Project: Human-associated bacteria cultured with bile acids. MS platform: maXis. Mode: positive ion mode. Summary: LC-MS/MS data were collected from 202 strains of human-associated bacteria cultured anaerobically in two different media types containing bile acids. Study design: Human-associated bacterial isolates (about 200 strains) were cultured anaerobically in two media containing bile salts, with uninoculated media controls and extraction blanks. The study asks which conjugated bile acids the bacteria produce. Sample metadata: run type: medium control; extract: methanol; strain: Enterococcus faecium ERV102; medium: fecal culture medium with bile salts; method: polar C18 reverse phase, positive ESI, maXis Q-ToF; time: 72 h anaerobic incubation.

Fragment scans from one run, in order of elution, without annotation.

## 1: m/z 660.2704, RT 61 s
{"peaks": [[97.0280, 28], [112.0524, 6], [115.0367, 6], [152.0579, 9], [200.1284, 10], [210.1121, 8], [218.1401, 13], [228.1214, 5], [246.1341, 100], [247.1381, 19], [264.1469, 8], [378.1751, 11], [510.2250, 6], [642.2506, 6]]}

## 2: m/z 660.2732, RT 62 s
{"peaks": [[97.0300, 17], [136.0602, 5], [200.1284, 38], [201.1264, 6], [210.1139, 12], [218.1413, 9], [228.1225, 10], [246.1344, 100], [247.1348, 16], [264.1451, 9], [339.1549, 5], [378.1772, 21], [439.1441, 6], [596.2438, 8]]}

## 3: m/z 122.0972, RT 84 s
{"peaks": [[77.0376, 33], [78.9849, 7], [79.0550, 45], [81.9396, 14], [91.0549, 18], [92.0566, 7], [95.0494, 7], [96.9959, 13], [103.0548, 51], [104.0593, 5], [105.0494, 16], [105.0698, 100], [106.0797, 6], [120.0813, 6]]}

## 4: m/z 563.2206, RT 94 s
{"peaks": [[85.0278, 5], [97.0307, 11], [191.0850, 5], [200.1082, 9], [216.1016, 5], [234.1133, 20], [244.0971, 6], [262.1105, 10], [280.1179, 100], [281.1196, 11], [349.9380, 5], [366.1555, 5], [395.1372, 6], [412.1598, 15]]}

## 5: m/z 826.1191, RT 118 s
{"peaks": [[139.9023, 5], [146.0598, 6], [188.0723, 28], [205.0953, 13], [207.1021, 6], [280.1169, 9], [300.1068, 5], [335.0697, 6], [412.1560, 7], [622.0278, 100], [623.0330, 10], [645.9130, 5], [695.0039, 5], [747.0314, 6]]}

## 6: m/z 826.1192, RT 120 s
{"peaks": [[144.0837, 4], [156.0822, 3], [188.0742, 22], [189.0739, 9], [205.0986, 16], [370.3826, 3], [540.0032, 4], [545.2210, 3], [573.1719, 3], [622.0305, 100], [623.0356, 19], [624.0340, 6], [626.7243, 3], [631.0468, 3]]}

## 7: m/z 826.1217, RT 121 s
{"peaks": [[113.0246, 3], [146.0617, 4], [188.0727, 33], [189.0751, 5], [205.1008, 14], [206.1029, 3], [280.1223, 2], [314.0930, 2], [513.8022, 3], [622.0308, 100], [623.0255, 20], [624.0458, 3], [644.2701, 2], [682.4260, 2]]}

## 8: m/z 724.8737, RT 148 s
{"peaks": [[86.0978, 43], [129.1043, 56], [143.1179, 62], [155.0800, 45], [173.0932, 68], [239.1749, 48], [260.1237, 49], [270.1427, 51], [343.1599, 66], [428.2505, 89], [456.2508, 42], [496.7632, 100], [555.2909, 43], [612.3054, 45]]}

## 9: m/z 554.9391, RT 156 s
{"peaks": [[86.0974, 51], [101.0716, 17], [129.1046, 29], [155.0868, 26], [203.0986, 20], [229.1575, 36], [256.1304, 18], [264.1429, 25], [270.1305, 19], [340.1888, 22], [340.6501, 20], [436.1960, 18], [549.2590, 18], [554.9388, 100]]}

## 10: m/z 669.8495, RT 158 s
{"peaks": [[86.0976, 33], [116.0709, 22], [175.0866, 20], [201.1283, 28], [215.1398, 20], [229.1551, 100], [230.1636, 20], [242.1137, 23], [269.1706, 28], [399.2240, 69], [422.2085, 26], [440.2577, 40], [567.8112, 21], [641.3436, 23]]}

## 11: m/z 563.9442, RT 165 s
{"peaks": [[84.0822, 27], [86.0954, 36], [110.0704, 32], [120.0824, 23], [129.1036, 21], [130.0611, 24], [141.1033, 21], [159.0885, 22], [183.1482, 47], [188.0712, 100], [205.0980, 25], [274.1627, 25], [337.0667, 23], [506.2703, 23]]}

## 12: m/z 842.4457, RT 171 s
{"peaks": [[86.1009, 8], [173.0898, 16], [245.1272, 12], [247.1446, 14], [337.1897, 14], [365.1822, 16], [415.2322, 15], [422.2035, 100], [507.2951, 9], [535.2893, 43], [536.2853, 10], [574.8077, 23], [575.3018, 11], [830.9089, 8]]}

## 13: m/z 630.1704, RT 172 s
{"peaks": [[85.0285, 21], [153.0197, 24], [253.0580, 17], [301.0744, 10], [303.0868, 100], [304.0883, 18], [325.0701, 22], [331.0643, 13], [331.1000, 55], [334.0825, 12], [476.1136, 67], [483.1102, 28], [503.0949, 10], [521.0968, 22]]}

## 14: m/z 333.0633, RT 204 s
{"peaks": [[85.0141, 11], [108.0452, 16], [149.0611, 13], [156.0797, 9], [180.0634, 10], [218.0045, 12], [230.0457, 16], [231.0496, 16], [232.1300, 9], [252.8945, 11], [257.1232, 9], [277.2077, 10], [305.0163, 8], [333.0653, 100]]}

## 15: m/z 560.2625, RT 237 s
{"peaks": [[84.0797, 4], [152.0532, 4], [220.9360, 4], [254.9321, 5], [291.0598, 4], [291.2066, 4], [494.1358, 4], [507.2377, 5], [524.2425, 6], [539.2612, 4], [554.2425, 6], [557.2576, 4], [558.2278, 7], [560.2636, 100]]}

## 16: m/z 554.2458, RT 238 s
{"peaks": [[155.0978, 2], [217.1357, 2], [343.0437, 2], [380.2227, 2], [500.1995, 2], [500.2342, 3], [502.2194, 2], [505.7082, 2], [518.2213, 6], [519.2381, 3], [536.2393, 19], [536.7670, 2], [537.2506, 3], [554.2460, 100]]}

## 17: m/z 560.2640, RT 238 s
{"peaks": [[182.0274, 3], [327.0410, 3], [328.0557, 3], [332.9324, 3], [337.2525, 4], [366.1863, 4], [406.8159, 3], [499.0620, 4], [505.2582, 5], [524.2484, 7], [536.2333, 3], [557.2430, 11], [558.2361, 4], [560.2625, 100]]}

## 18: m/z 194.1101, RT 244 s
{"peaks": [[84.9631, 20], [97.0245, 11], [105.0684, 9], [107.0493, 60], [108.0521, 11], [110.9095, 9], [133.0826, 10], [135.0453, 100], [135.0745, 9], [136.0526, 29], [148.1065, 11], [157.0166, 10], [159.1180, 10], [160.9141, 11]]}

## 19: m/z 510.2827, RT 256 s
{"peaks": [[87.0515, 9], [207.1300, 10], [221.0363, 8], [232.0504, 8], [235.1181, 8], [290.8593, 8], [295.0953, 11], [297.9047, 9], [309.8736, 11], [366.8163, 9], [422.9145, 8], [428.0385, 8], [474.2577, 8], [510.2808, 100]]}

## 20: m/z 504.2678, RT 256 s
{"peaks": [[140.1100, 9], [229.1628, 8], [241.8765, 8], [256.8675, 13], [285.8671, 8], [292.9154, 7], [396.6636, 7], [442.2633, 13], [443.2233, 10], [454.8496, 7], [486.2629, 8], [487.2478, 10], [502.3269, 7], [504.2669, 100]]}

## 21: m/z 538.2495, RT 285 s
{"peaks": [[109.0669, 9], [187.0305, 10], [188.9717, 9], [200.9582, 11], [207.9373, 9], [263.0943, 11], [301.0416, 11], [338.8300, 18], [341.1829, 11], [407.0172, 9], [428.8342, 8], [502.2265, 9], [520.2497, 14], [538.2517, 100]]}

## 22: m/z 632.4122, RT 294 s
{"peaks": [[245.1536, 3], [337.2550, 3], [355.2633, 100], [356.2671, 31], [357.2713, 4], [373.2733, 23], [374.2799, 5], [431.2768, 13], [432.2799, 5], [447.2410, 18], [448.2446, 3], [465.2518, 30], [466.2576, 10], [483.2632, 8]]}

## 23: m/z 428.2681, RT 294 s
{"peaks": [[147.1174, 4], [159.1163, 3], [199.1485, 4], [213.1638, 3], [227.1422, 3], [245.1552, 5], [247.1698, 3], [319.2417, 4], [337.2542, 3], [355.2635, 100], [356.2671, 24], [357.2683, 5], [393.2101, 4], [411.2222, 6]]}

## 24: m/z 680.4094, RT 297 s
{"peaks": [[355.2637, 100], [356.2636, 22], [373.2739, 25], [374.2899, 7], [410.7561, 7], [428.2608, 8], [428.7630, 10], [437.7775, 8], [447.2414, 21], [465.2520, 24], [545.2159, 8], [605.8911, 6], [651.3514, 7], [651.8839, 8]]}

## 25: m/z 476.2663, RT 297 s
{"peaks": [[213.1677, 6], [227.1463, 7], [355.2645, 100], [356.2662, 25], [357.2675, 6], [373.2705, 9], [431.2699, 10], [432.2798, 27], [433.2853, 12], [437.2497, 9], [447.2375, 61], [456.2474, 10], [465.2507, 62], [466.2572, 20]]}

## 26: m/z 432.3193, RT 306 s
{"peaks": [[136.9203, 49], [156.0017, 48], [158.0835, 100], [168.9611, 49], [185.1401, 78], [208.9229, 52], [210.1129, 53], [215.1750, 56], [247.2106, 53], [250.9080, 52], [297.2696, 52], [298.2568, 54], [339.2756, 74], [362.8643, 51]]}

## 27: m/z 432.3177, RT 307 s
{"peaks": [[82.9492, 62], [160.1150, 92], [175.1532, 59], [187.1492, 69], [195.9890, 100], [204.8881, 57], [206.9306, 61], [211.1497, 67], [217.1571, 66], [218.9133, 57], [225.1688, 75], [229.0428, 66], [232.9245, 70], [321.2538, 87]]}

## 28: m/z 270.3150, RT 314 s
{"peaks": [[84.9592, 19], [85.1041, 10], [102.1299, 15], [136.9333, 9], [152.8844, 10], [183.0766, 10], [184.2047, 8], [186.2226, 100], [187.2242, 9], [204.1069, 10], [207.9465, 9], [208.8703, 9], [248.8672, 8], [261.0532, 9]]}

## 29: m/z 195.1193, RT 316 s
{"peaks": [[81.0725, 11], [83.9272, 7], [98.0615, 10], [106.0720, 10], [107.0494, 47], [108.0530, 10], [132.0463, 7], [134.9403, 8], [135.0116, 8], [135.0439, 100], [136.0463, 20], [146.0733, 7], [154.0717, 10], [174.9790, 10]]}

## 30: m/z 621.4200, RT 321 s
{"peaks": [[125.9918, 8], [289.9424, 12], [331.9502, 11], [393.9732, 16], [413.9741, 12], [415.9742, 20], [455.9874, 22], [457.9892, 7], [475.9926, 14], [477.9886, 27], [478.9854, 10], [540.0078, 100], [558.0199, 24], [559.0181, 8]]}

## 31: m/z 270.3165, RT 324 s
{"peaks": [[102.1288, 4], [114.1286, 1], [115.0072, 1], [132.9266, 1], [134.9995, 1], [155.9646, 1], [173.0587, 1], [184.2081, 5], [185.2078, 2], [186.2220, 22], [187.2282, 8], [199.0221, 1], [224.9366, 2], [270.3174, 100]]}

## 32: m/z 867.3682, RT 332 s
{"peaks": [[157.1028, 9], [187.1523, 8], [217.1324, 12], [342.1660, 11], [453.1656, 100], [454.1696, 41], [455.1654, 10], [520.8697, 8], [543.3266, 9], [560.3302, 8], [575.1472, 8], [584.3032, 8], [679.7902, 8], [742.3589, 8]]}

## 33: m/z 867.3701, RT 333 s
{"peaks": [[87.0572, 7], [91.0557, 6], [129.1005, 9], [227.1757, 6], [313.1558, 6], [453.1687, 100], [454.1776, 15], [455.1767, 12], [464.8209, 6], [510.3091, 6], [527.2637, 6], [624.3300, 6], [677.8044, 6], [773.3729, 6]]}

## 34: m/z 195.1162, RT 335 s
{"peaks": [[79.0541, 5], [91.0546, 6], [105.0490, 7], [107.0505, 41], [116.9292, 5], [135.0452, 100], [136.0492, 13], [147.0795, 5], [149.0574, 7], [160.9299, 7], [188.9211, 5], [195.1184, 5]]}

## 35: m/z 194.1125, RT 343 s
{"peaks": [[79.0556, 5], [107.0512, 39], [108.0499, 7], [119.0467, 8], [120.0806, 11], [124.0872, 8], [135.0427, 100], [140.9543, 17], [146.1062, 8], [150.0649, 7], [150.8902, 7], [153.0727, 10], [192.1020, 6]]}

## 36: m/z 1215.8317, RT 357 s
{"peaks": [[431.2551, 6], [437.2644, 10], [823.5396, 100], [824.5431, 50], [825.5467, 16], [826.5479, 4], [827.5416, 2], [829.5564, 19], [830.5583, 6]]}

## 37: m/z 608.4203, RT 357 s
{"peaks": [[247.1697, 5], [275.2006, 3], [339.2731, 5], [357.2787, 100], [358.2834, 31], [359.2853, 4], [403.2662, 3], [403.7656, 4], [431.2471, 18], [432.2488, 8], [449.2580, 27], [450.2652, 7], [467.2675, 14], [468.2762, 7]]}

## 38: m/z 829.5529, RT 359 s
{"peaks": [[184.0758, 9], [357.2820, 3], [415.2850, 10], [434.2897, 2], [437.1965, 22], [437.2649, 100], [438.1982, 9], [438.2680, 17], [441.2410, 2], [455.2688, 2], [757.5072, 3], [825.5540, 2], [829.5476, 7]]}

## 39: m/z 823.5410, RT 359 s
{"peaks": [[169.1017, 4], [431.2612, 23], [432.2657, 5], [435.2346, 4], [437.2634, 16], [449.2663, 14], [467.2733, 7], [468.2698, 6], [618.3788, 6], [627.3958, 18], [627.8889, 20], [628.3983, 6], [629.3980, 5], [823.5399, 100]]}

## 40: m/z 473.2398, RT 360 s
{"peaks": [[90.9766, 10], [188.0720, 8], [195.8060, 11], [375.1915, 12], [379.2346, 9], [396.2192, 7], [413.2427, 20], [415.2819, 100], [416.2845, 30], [431.2494, 28], [432.2330, 7], [433.2875, 37], [437.2594, 15], [450.2647, 10]]}

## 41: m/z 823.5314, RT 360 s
{"peaks": [[88.0443, 10], [184.0715, 14], [415.2813, 23], [431.2196, 11], [431.2487, 17], [432.2403, 13], [435.8267, 11], [437.1868, 13], [437.2647, 58], [449.2562, 38], [467.2721, 26], [627.3826, 16], [627.8965, 22], [823.5370, 100]]}

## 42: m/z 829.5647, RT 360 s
{"peaks": [[184.0737, 31], [265.2692, 3], [357.2760, 4], [415.2822, 10], [432.2560, 4], [437.1905, 12], [437.2649, 100], [438.2047, 4], [438.2656, 33], [455.2774, 6], [635.1986, 3], [635.3791, 3], [826.5441, 5], [829.5573, 13]]}

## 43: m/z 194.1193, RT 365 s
{"peaks": [[77.0410, 17], [83.0887, 6], [84.9624, 6], [98.0581, 6], [102.9460, 11], [107.0490, 12], [108.0511, 8], [135.0443, 100], [136.0451, 6], [138.9692, 6], [155.9780, 7], [160.0074, 9], [169.0130, 5]]}

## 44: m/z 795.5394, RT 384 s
{"peaks": [[90.9771, 12], [199.9755, 13], [219.1577, 11], [226.9569, 16], [264.2673, 20], [270.8822, 11], [300.9267, 12], [339.2913, 13], [378.9246, 10], [453.1951, 15], [491.8376, 12], [544.4994, 13], [612.5804, 11], [795.5483, 100]]}

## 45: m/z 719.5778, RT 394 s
{"peaks": [[128.9537, 7], [184.0733, 100], [200.9559, 10], [242.9474, 13], [252.8766, 9], [284.9335, 6], [310.9342, 19], [336.9259, 8], [337.9492, 8], [378.9035, 12], [382.3091, 7], [446.9110, 6], [655.0969, 7], [716.4286, 6]]}

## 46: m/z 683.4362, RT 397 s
{"peaks": [[210.0488, 8], [252.1079, 7], [252.2680, 8], [252.8879, 15], [310.3192, 8], [413.1658, 7], [427.3069, 8], [481.1549, 10], [482.4525, 8], [597.2916, 10], [603.3767, 10], [636.3766, 9], [650.9169, 9], [683.4357, 100]]}

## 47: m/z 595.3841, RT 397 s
{"peaks": [[125.0871, 10], [197.1215, 12], [244.1647, 9], [252.8713, 14], [288.9183, 9], [303.2276, 12], [311.2925, 10], [312.3245, 10], [320.8550, 9], [335.2149, 10], [336.9366, 11], [382.3483, 10], [502.1385, 10], [595.3823, 100]]}

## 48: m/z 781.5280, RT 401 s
{"peaks": [[101.0963, 10], [140.0661, 9], [146.9805, 17], [166.0717, 10], [170.1640, 11], [184.0745, 100], [200.9548, 26], [224.2469, 10], [226.9536, 23], [420.7794, 11], [534.8856, 10], [599.4989, 10], [633.1614, 9], [781.5178, 75]]}

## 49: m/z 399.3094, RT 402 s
{"peaks": [[128.9493, 8], [205.0388, 10], [264.2707, 10], [285.2244, 8], [311.3078, 6], [324.3304, 5], [356.1913, 6], [358.1545, 8], [399.3085, 100]]}

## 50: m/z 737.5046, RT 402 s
{"peaks": [[128.9542, 3], [155.0663, 3], [184.0737, 100], [185.0787, 10], [204.0890, 4], [310.9353, 3], [316.0622, 4], [418.8288, 9], [565.7707, 4], [600.1663, 4], [672.6245, 3], [682.5068, 4], [734.5588, 11], [737.4988, 29]]}

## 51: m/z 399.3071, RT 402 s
{"peaks": [[98.9614, 11], [125.0032, 8], [184.0708, 14], [184.8926, 10], [218.1099, 9], [264.2736, 9], [296.2978, 8], [311.2925, 7], [315.1733, 7], [317.1537, 5], [343.2261, 6], [393.9013, 16], [399.3105, 100]]}

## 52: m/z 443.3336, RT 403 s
{"peaks": [[105.0665, 8], [122.0640, 11], [128.9568, 8], [171.0133, 7], [222.9072, 9], [276.0666, 7], [285.8521, 7], [287.0196, 9], [331.1311, 9], [339.1601, 6], [441.3155, 7], [441.4549, 5], [443.3375, 100]]}

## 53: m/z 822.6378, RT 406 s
{"peaks": [[146.9845, 20], [184.0752, 100], [185.0764, 29], [242.9489, 6], [305.9817, 6], [547.2396, 5], [640.6032, 8], [646.6285, 5], [764.5972, 13], [765.5897, 5], [766.5732, 16], [767.5698, 7], [819.6759, 7], [822.6437, 63]]}

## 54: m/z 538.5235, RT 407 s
{"peaks": [[82.0643, 6], [128.9527, 6], [200.9527, 40], [252.2647, 4], [254.2774, 4], [256.2640, 5], [264.2139, 4], [264.2690, 100], [265.2739, 43], [282.2857, 14], [283.2705, 12], [311.2325, 4], [312.2974, 5], [371.1674, 3]]}

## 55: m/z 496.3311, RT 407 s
{"peaks": [[83.0591, 22], [90.9782, 29], [132.9905, 11], [158.9641, 91], [226.8776, 12], [226.9550, 69], [294.9473, 9], [328.2544, 9], [405.3219, 12], [417.3235, 16], [493.2263, 10], [494.4075, 9], [494.4496, 12], [496.3333, 100]]}

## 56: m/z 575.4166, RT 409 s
{"peaks": [[90.9767, 6], [143.0712, 8], [149.0978, 7], [184.8902, 6], [197.0448, 9], [232.9751, 6], [269.9347, 7], [283.2626, 5], [303.1559, 7], [346.7874, 6], [437.2118, 9], [531.2857, 8], [573.4568, 5], [575.4116, 100]]}

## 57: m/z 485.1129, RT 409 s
{"peaks": [[90.9747, 21], [158.9624, 16], [169.1229, 9], [193.0926, 10], [207.0272, 8], [228.2426, 8], [249.1046, 8], [266.8967, 10], [311.2987, 8], [343.2241, 12], [437.2670, 26], [438.2646, 14], [482.4580, 9], [485.1080, 100]]}

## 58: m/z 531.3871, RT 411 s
{"peaks": [[90.9803, 7], [102.0867, 5], [140.0684, 7], [158.9611, 5], [200.9494, 8], [283.2612, 12], [284.2688, 9], [286.8597, 7], [395.0128, 7], [443.1855, 5], [491.3892, 6], [495.8174, 7], [529.2138, 6], [531.3867, 100]]}

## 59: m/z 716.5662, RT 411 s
{"peaks": [[184.0755, 77], [200.9554, 31], [242.9404, 11], [252.2671, 12], [264.2715, 100], [265.2722, 15], [282.2772, 9], [310.9289, 14], [378.9167, 16], [413.2814, 9], [518.4948, 20], [519.4974, 11], [575.5065, 9], [576.5138, 12]]}

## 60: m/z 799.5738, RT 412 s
{"peaks": [[184.0741, 100], [185.0782, 6], [252.2693, 10], [264.2685, 33], [265.2727, 9], [282.2774, 5], [355.2637, 27], [356.2698, 19], [590.5861, 6], [602.5929, 6], [604.6002, 5], [614.5599, 5], [620.5947, 9], [661.6072, 9]]}
